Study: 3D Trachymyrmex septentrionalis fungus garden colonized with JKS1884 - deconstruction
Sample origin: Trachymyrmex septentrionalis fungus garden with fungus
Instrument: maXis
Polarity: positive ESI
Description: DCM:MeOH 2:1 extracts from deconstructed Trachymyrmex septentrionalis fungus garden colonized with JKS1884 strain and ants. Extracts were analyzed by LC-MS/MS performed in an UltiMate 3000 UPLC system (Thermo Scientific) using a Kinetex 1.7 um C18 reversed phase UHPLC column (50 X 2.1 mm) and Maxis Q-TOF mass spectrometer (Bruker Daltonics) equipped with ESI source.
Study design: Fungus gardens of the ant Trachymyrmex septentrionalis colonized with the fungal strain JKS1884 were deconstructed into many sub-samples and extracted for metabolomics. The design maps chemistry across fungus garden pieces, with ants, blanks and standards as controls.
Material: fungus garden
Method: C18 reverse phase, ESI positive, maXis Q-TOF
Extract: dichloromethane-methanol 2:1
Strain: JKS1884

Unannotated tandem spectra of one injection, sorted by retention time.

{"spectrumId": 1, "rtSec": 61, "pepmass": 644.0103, "mz_values": [644.013,639.984,603.026,602.020,600.925,586.688,582.051,582.011,562.014,523.026,476.008,444.889,352.027,351.966], "intensity_values": [100,5,9,20,4,5,5,5,7,4,4,4,4,4]}

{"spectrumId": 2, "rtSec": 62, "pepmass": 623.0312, "mz_values": [623.032,558.016,541.008,540.005,478.987,477.989,475.995,457.983,455.986,415.973,413.977,393.969,353.956,351.959,331.953,289.942,287.947], "intensity_values": [100,33,9,92,4,34,19,4,19,14,12,18,4,6,11,7,4]}

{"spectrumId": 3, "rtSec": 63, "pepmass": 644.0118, "mz_values": [644.015,639.958,622.033,619.957,618.968,617.977,603.016,602.018,582.016,540.005,520.016,517.989,496.995,455.054,432.953,363.066,357.955,343.881,333.935,318.988,313.061,102.980], "intensity_values": [100,8,6,7,6,6,12,55,21,6,5,6,5,5,5,5,6,5,5,5,6,5]}

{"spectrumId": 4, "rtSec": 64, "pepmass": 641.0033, "mz_values": [641.007,622.041,620.025,603.025,602.022,583.054,582.008,475.052,455.980,382.733,288.930,233.005,163.058], "intensity_values": [6,6,5,36,100,8,5,5,10,6,6,5,6]}

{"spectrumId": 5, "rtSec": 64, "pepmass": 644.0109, "mz_values": [644.010,641.006,639.994,603.031,602.024,601.956,582.007,542.007,478.000,476.004,455.970,375.096,370.044,367.184,366.920,295.074,274.933,270.000,268.987,254.924,248.985,184.972], "intensity_values": [100,5,4,7,47,4,10,7,6,5,4,4,4,4,4,4,4,5,4,4,5,4]}

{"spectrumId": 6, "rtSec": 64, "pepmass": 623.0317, "mz_values": [623.032,559.020,558.017,541.009,540.006,478.985,477.989,475.994,457.983,455.987,415.971,413.976,393.970,373.963,353.954,352.946,351.961,331.952,289.944,287.948], "intensity_values": [100,4,36,11,98,5,37,23,6,17,14,16,24,4,5,4,8,12,7,4]}

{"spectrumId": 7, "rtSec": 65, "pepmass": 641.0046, "mz_values": [641.004,622.044,603.031,602.022,601.933,582.039,540.016,509.035,477.986,455.988,454.103,429.988,361.031,238.951,221.935,138.990], "intensity_values": [14,4,15,100,7,8,6,4,5,8,4,4,4,6,6,5]}

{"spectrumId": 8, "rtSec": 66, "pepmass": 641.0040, "mz_values": [641.010,622.039,620.016,603.023,602.022,582.016,543.014,540.002,520.018,518.003,497.013,482.979], "intensity_values": [17,7,4,10,100,5,4,8,5,8,5,4]}

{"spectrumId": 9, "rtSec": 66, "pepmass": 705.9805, "mz_values": [705.981,685.963,680.009,665.961,657.967,645.020,644.009,639.978,622.048,603.017,602.027,593.192,582.007,541.998,499.992,400.012,350.042,337.214,331.065,326.978,319.214,268.103], "intensity_values": [44,16,6,8,7,19,100,6,10,11,53,8,25,7,8,7,7,8,7,7,7,6]}

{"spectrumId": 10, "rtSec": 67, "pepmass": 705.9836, "mz_values": [705.982,685.968,646.015,645.022,644.007,637.958,622.023,602.020,582.059,581.990,545.519,449.150,371.967,213.117,197.034,152.072], "intensity_values": [47,16,5,15,100,6,7,70,6,6,5,5,6,6,6,8]}

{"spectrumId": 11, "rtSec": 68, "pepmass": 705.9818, "mz_values": [705.979,702.954,686.984,685.984,677.970,655.993,646.021,645.013,644.012,622.019,603.025,602.027,583.022,582.017,579.934,562.008,554.332,528.254,500.930,482.859,455.993], "intensity_values": [61,6,5,9,6,5,7,21,100,10,7,67,6,8,5,12,8,5,6,7,6]}

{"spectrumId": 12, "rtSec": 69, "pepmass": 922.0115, "mz_values": [922.015,789.991,644.021,622.026,618.455,611.078,556.829,550.008,482.917,440.271,306.249,300.980,297.136,212.937], "intensity_values": [100,8,11,12,4,6,5,6,5,5,5,6,5,5]}

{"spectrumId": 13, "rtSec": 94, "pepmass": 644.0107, "mz_values": [644.016,639.966,637.974,603.010,602.021,582.010,562.021,542.011,540.009,538.006,518.000,453.981,396.140,373.969,337.221,336.959,331.953,313.938,288.936,268.995,226.987,159.965], "intensity_values": [100,7,8,13,95,15,6,7,14,7,36,8,6,8,6,6,6,6,6,6,6,6]}

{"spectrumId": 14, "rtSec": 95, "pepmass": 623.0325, "mz_values": [623.031,559.020,558.017,541.009,540.006,478.984,477.989,475.993,457.984,455.988,415.972,413.977,393.970,353.954,351.958,331.954,291.938,289.943], "intensity_values": [100,4,31,12,98,5,37,21,5,18,12,13,21,4,7,10,4,6]}

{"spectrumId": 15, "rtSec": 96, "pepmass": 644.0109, "mz_values": [644.014,640.989,637.990,604.034,603.024,602.025,582.007,562.011,555.692,540.011,518.000,456.965,455.992,393.976,375.034,371.969,354.963,338.940,265.100,190.979,170.978,125.991], "intensity_values": [100,5,4,7,12,70,11,10,4,8,6,5,11,6,4,5,4,5,4,5,4,4]}

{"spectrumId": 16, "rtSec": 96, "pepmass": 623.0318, "mz_values": [623.032,559.019,558.017,541.010,540.005,478.988,477.989,475.993,457.985,455.987,415.971,413.976,395.968,393.970,353.955,351.960,331.954,290.927,289.943,287.948], "intensity_values": [100,5,35,11,95,5,34,21,5,19,13,16,4,20,4,8,10,4,6,4]}

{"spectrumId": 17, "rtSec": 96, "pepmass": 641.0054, "mz_values": [630.991,603.020,602.024,582.005,540.021,477.984], "intensity_values": [9,21,100,12,8,4]}

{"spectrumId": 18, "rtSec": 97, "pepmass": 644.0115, "mz_values": [644.013,642.018,637.981,621.973,620.012,604.023,603.029,602.024,581.997,562.001,542.007,541.007,540.006,538.012,518.005,474.003,457.991,455.987,334.949,329.945,321.104,249.962], "intensity_values": [83,6,8,5,6,8,14,100,6,6,6,5,16,6,8,6,6,10,5,6,4,6]}

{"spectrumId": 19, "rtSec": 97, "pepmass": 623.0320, "mz_values": [623.032,558.016,541.010,540.006,477.989,475.993,457.985,455.986,415.972,413.975,395.964,393.969,373.963,353.956,351.960,331.954,291.940,290.927,289.943,287.946,269.936], "intensity_values": [100,31,11,99,37,23,7,20,14,13,5,20,4,4,7,10,4,4,6,4,4]}

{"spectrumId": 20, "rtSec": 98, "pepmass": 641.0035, "mz_values": [640.997,637.974,603.027,602.022,601.955,582.037,581.994,567.187,540.009], "intensity_values": [15,4,12,100,6,4,4,4,7]}

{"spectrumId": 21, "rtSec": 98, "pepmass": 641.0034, "mz_values": [640.997,604.027,603.021,602.020,582.006,561.994,540.019,538.002,518.004,455.987], "intensity_values": [12,7,13,100,10,4,5,6,4,5]}

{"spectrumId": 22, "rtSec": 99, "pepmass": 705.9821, "mz_values": [705.984,703.993,685.985,645.006,644.011,640.988,639.985,637.965,622.041,603.031,602.022,582.029,557.958,518.004,508.942,496.071,455.982,435.989,340.921,216.109], "intensity_values": [72,9,12,9,100,6,7,5,5,9,67,10,5,8,5,4,4,5,5,5]}

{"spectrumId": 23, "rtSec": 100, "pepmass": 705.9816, "mz_values": [705.977,697.989,685.969,657.969,645.017,644.692,644.014,622.026,619.958,604.017,603.018,602.025,582.022,538.028,518.985,456.003,323.248,276.136,256.032,252.899,204.971,116.986], "intensity_values": [52,5,10,6,12,6,100,11,6,5,12,43,14,7,5,5,5,5,4,5,4,6]}

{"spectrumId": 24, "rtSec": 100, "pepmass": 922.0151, "mz_values": [922.017,800.287,790.015,738.467,634.162,627.027,565.956,441.918,379.130,332.868,303.146,273.064,254.947], "intensity_values": [100,7,8,5,5,5,6,5,7,8,5,6,6]}

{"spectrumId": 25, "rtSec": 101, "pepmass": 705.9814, "mz_values": [705.982,698.040,686.154,686.015,685.967,657.965,646.018,645.022,644.016,637.979,635.987,622.023,617.971,603.022,602.022,601.953,554.027], "intensity_values": [43,5,4,5,7,5,7,17,100,6,4,12,5,5,36,8,4]}

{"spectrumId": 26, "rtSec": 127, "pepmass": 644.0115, "mz_values": [644.017,639.968,604.055,603.048,602.027,597.959,582.027,562.030,518.007,480.002,374.955,373.977,372.967,271.933,266.925], "intensity_values": [92,7,9,8,100,5,17,5,14,7,5,4,4,4,5]}

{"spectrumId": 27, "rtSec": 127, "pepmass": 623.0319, "mz_values": [623.032,558.015,541.009,540.006,478.981,477.988,475.993,457.983,455.986,415.970,413.975,395.965,393.968,353.952,351.958,331.953,289.944,287.947], "intensity_values": [93,34,13,100,4,35,20,5,18,14,15,4,21,5,8,9,6,4]}

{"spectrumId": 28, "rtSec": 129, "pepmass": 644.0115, "mz_values": [644.013,641.964,641.004,637.988,620.062,620.010,617.976,603.020,602.024,601.962,582.018,577.953,562.011,538.007,518.021,478.015,455.978,371.966,331.958,311.932,309.001,229.925], "intensity_values": [88,6,7,7,7,6,8,18,100,12,19,6,25,9,8,10,13,6,9,9,6,7]}

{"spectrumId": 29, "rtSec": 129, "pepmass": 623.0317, "mz_values": [623.032,558.017,541.008,540.005,478.988,477.988,475.992,457.982,455.987,415.972,413.976,395.965,393.970,373.963,353.956,351.958,331.953,289.942,269.935], "intensity_values": [99,36,13,100,4,39,23,8,21,15,15,4,23,4,5,8,11,6,4]}

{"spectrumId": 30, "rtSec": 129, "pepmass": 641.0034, "mz_values": [641.005,603.027,602.021,540.010,518.003,477.984,455.999], "intensity_values": [11,12,100,5,4,4,6]}

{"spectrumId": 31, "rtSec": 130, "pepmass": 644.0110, "mz_values": [644.013,639.978,637.981,618.880,617.959,604.025,603.027,602.023,599.954,583.015,582.023,563.025,517.999,498.999,477.970,455.988,393.966,354.960,288.936,249.992,164.043,147.012], "intensity_values": [98,5,12,4,5,5,9,100,6,6,13,4,5,4,8,14,5,5,5,4,5,6]}

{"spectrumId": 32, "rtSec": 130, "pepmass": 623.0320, "mz_values": [623.032,559.018,558.016,541.008,540.005,478.986,477.989,475.994,457.981,455.987,415.973,413.976,393.971,353.956,351.958,331.954,289.943,269.938,125.992], "intensity_values": [100,4,32,11,94,5,34,21,6,19,13,12,21,5,8,9,6,4,4]}

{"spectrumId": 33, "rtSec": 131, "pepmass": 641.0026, "mz_values": [641.009,603.027,602.026,540.015,518.006,373.248,317.966,108.004], "intensity_values": [12,19,100,11,5,5,4,4]}

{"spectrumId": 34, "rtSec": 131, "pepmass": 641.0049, "mz_values": [641.011,604.015,603.024,602.022,582.004,540.002,455.986], "intensity_values": [10,4,25,100,11,13,9]}

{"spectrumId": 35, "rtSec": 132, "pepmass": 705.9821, "mz_values": [705.992,685.992,683.976,677.981,645.010,644.008,639.963,637.972,603.022,602.026,601.871,582.017,562.006,540.006,518.006,393.965,372.955], "intensity_values": [34,6,5,8,13,100,4,9,5,28,6,9,4,6,6,4,4]}

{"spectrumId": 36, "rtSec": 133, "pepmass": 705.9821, "mz_values": [705.984,686.008,646.008,645.016,644.014,643.906,624.229,622.026,619.983,604.042,603.036,602.021,582.056,582.006,535.947,518.029,493.155,321.215,297.040], "intensity_values": [74,10,10,17,100,6,5,5,5,6,5,51,5,8,6,6,6,7,5]}

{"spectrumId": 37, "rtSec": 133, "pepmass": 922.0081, "mz_values": [922.014,817.005,644.015,631.930,549.882,445.078,315.058,301.074,297.132,270.155,266.139,261.118,257.973,245.069], "intensity_values": [100,5,14,6,5,7,5,9,5,7,5,5,6,8]}

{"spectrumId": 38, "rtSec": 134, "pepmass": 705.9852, "mz_values": [685.974,683.978,665.966,657.974,645.013,644.019,643.931,638.132,637.970,622.037,603.031,602.025,582.016,540.002,536.764,482.968,448.853,430.798,418.886,302.084,219.026], "intensity_values": [25,5,5,5,11,100,10,6,6,14,6,68,12,6,6,5,5,5,7,6,6]}

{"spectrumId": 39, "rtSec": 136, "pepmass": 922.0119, "mz_values": [922.016,790.010,704.469,684.942,657.974,650.288,622.059,602.015,579.784,334.857,322.984,303.145,303.068,302.079,301.069,282.032,267.150], "intensity_values": [100,6,5,5,5,5,7,6,5,4,5,5,6,8,54,6,6]}

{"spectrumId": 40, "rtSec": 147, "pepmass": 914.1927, "mz_values": [644.014,622.029,301.072,295.179,294.173,293.172,291.155], "intensity_values": [26,8,6,12,30,100,9]}

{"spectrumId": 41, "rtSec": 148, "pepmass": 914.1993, "mz_values": [645.006,644.010,295.184,294.171,293.172,291.157], "intensity_values": [5,12,4,20,100,9]}

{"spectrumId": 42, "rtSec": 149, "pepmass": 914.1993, "mz_values": [645.017,644.015,294.176,293.172,291.157], "intensity_values": [7,25,21,100,6]}

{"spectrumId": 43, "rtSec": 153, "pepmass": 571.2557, "mz_values": [371.028,302.076,301.072,296.120,294.176,293.171,291.156,287.111,275.160,226.023,215.021], "intensity_values": [4,23,100,4,18,49,5,4,4,6,4]}

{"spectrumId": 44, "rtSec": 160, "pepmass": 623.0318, "mz_values": [623.033,559.023,558.017,541.008,540.007,478.988,477.990,475.994,457.984,455.986,415.972,413.977,393.971,373.964,353.955,351.960,333.949,331.953,291.939,290.929,289.943,287.948], "intensity_values": [95,4,34,12,100,5,39,23,6,22,14,15,23,4,4,8,5,13,4,4,7,4]}

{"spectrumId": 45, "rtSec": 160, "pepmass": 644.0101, "mz_values": [644.013,640.979,637.969,621.976,603.025,602.025,582.011,562.012,541.010,540.002,519.983,519.017,518.012,455.986,417.046,369.104,347.150,330.040,293.177,251.961,236.167,236.061], "intensity_values": [100,9,7,6,11,73,18,12,7,8,7,6,11,8,5,6,7,5,7,6,6,5]}

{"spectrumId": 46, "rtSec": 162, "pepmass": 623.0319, "mz_values": [623.032,558.017,541.008,540.006,478.985,477.989,475.994,457.984,455.986,415.972,413.976,395.968,393.970,373.967,353.956,351.962,333.948,331.954,329.958,291.940,290.927,289.944], "intensity_values": [87,34,13,100,4,39,23,6,20,14,14,5,22,4,5,8,5,12,5,5,4,7]}

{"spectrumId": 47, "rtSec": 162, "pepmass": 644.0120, "mz_values": [644.007,641.533,640.987,639.970,637.983,635.970,619.985,603.059,603.010,602.020,582.014,561.992,554.985,542.016,518.012,497.994,393.974,331.956,310.993,307.989,235.083,213.122], "intensity_values": [74,6,17,14,16,8,9,7,12,100,27,7,6,8,8,11,8,8,9,7,7,7]}

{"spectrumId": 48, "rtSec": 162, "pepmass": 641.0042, "mz_values": [640.999,622.029,603.029,602.985,602.026,582.023,540.014,310.180], "intensity_values": [8,9,11,5,100,9,8,6]}

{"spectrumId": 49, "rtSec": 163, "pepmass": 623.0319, "mz_values": [623.033,558.018,541.008,540.007,478.988,477.990,475.994,457.983,455.989,415.972,413.977,395.968,393.971,373.965,353.957,351.960,331.955,329.959,291.940,289.944,287.947,269.938], "intensity_values": [92,36,13,100,5,40,24,7,20,16,15,4,23,4,5,8,12,5,4,7,4,4]}

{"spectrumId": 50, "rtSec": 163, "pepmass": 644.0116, "mz_values": [644.013,641.001,639.968,637.976,617.963,603.051,602.029,601.960,599.958,582.020,562.007,540.015,538.000,455.989,412.981,395.979,393.965,363.083,337.190,322.091,292.064,206.104], "intensity_values": [88,15,7,16,9,7,100,7,9,23,12,11,8,8,8,7,6,7,7,7,7,7]}

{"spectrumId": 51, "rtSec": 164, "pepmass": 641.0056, "mz_values": [641.007,637.981,622.035,603.027,602.022,582.018,538.022,518.000], "intensity_values": [11,6,7,14,100,8,4,5]}

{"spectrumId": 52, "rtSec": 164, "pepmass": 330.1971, "mz_values": [305.101,284.095,280.144,279.147,262.151,261.135,251.155,238.136,237.136,233.139,220.107,213.123,209.140,174.076,173.127,166.062,165.080,146.086,138.068,116.073,115.038,110.069], "intensity_values": [8,15,10,28,11,43,23,15,100,50,15,31,10,16,11,41,10,12,21,18,16,21]}

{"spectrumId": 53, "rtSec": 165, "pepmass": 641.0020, "mz_values": [622.033,604.048,603.017,602.019,595.265,517.999,442.967,422.106,391.076,367.173,301.212,213.119,125.991,102.979], "intensity_values": [6,4,12,100,4,5,4,4,4,5,4,11,5,7]}

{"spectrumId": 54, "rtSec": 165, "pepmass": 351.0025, "mz_values": [335.155,329.956,320.990,309.080,293.843,293.114,285.989,275.139,239.178,224.090,224.038,218.045,208.060,206.045,202.088,190.047,189.119,189.032,146.057,120.081,105.041], "intensity_values": [5,5,7,8,7,6,9,6,8,8,7,9,100,11,6,12,5,7,6,11,8]}

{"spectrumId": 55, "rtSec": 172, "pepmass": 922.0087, "mz_values": [922.010,623.053,622.042,621.997,598.249,535.925,491.195,453.052,449.189,438.078,362.915,361.179,340.017,318.150,307.148,306.132,305.175,303.157,299.245,298.035,251.093,154.920], "intensity_values": [100,5,6,5,5,5,5,8,5,6,7,9,6,5,5,6,7,5,7,7,6,5]}

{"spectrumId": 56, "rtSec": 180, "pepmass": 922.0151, "mz_values": [922.002,753.389,644.011,626.163,622.065,620.091,584.186,573.538,572.657,567.003,514.225,460.041,394.051,317.051,312.967,305.139,301.085,299.186,299.101], "intensity_values": [100,4,11,5,5,5,5,5,5,5,5,4,4,4,5,5,5,5,6]}

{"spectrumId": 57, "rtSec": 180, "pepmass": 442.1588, "mz_values": [380.127,379.123,379.096,249.087,234.077,232.058,214.133,213.123,205.058,204.066,186.092,167.059,166.050,110.062], "intensity_values": [7,5,5,4,4,11,4,8,4,15,40,8,100,4]}

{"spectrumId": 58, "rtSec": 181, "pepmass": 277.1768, "mz_values": [260.116,258.118,254.913,252.960,236.056,235.051,231.087,219.113,213.123,209.024,207.981,205.106,189.058,184.111,166.078,166.027,150.096,145.055,144.045,124.084,116.049,108.046], "intensity_values": [9,6,6,6,100,6,6,7,7,6,6,6,8,6,6,6,7,8,15,7,6,6]}

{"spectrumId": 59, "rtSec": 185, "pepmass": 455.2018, "mz_values": [298.127,297.118,296.115,291.173,279.099,278.102,250.110,179.090,178.087,147.024,133.080,132.081,120.083,105.072], "intensity_values": [4,16,100,9,5,27,5,14,87,4,4,52,8,5]}

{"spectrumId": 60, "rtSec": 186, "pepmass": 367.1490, "mz_values": [220.105,218.044,209.064,208.062,190.051,178.048,151.043], "intensity_values": [5,10,14,100,15,9,8]}
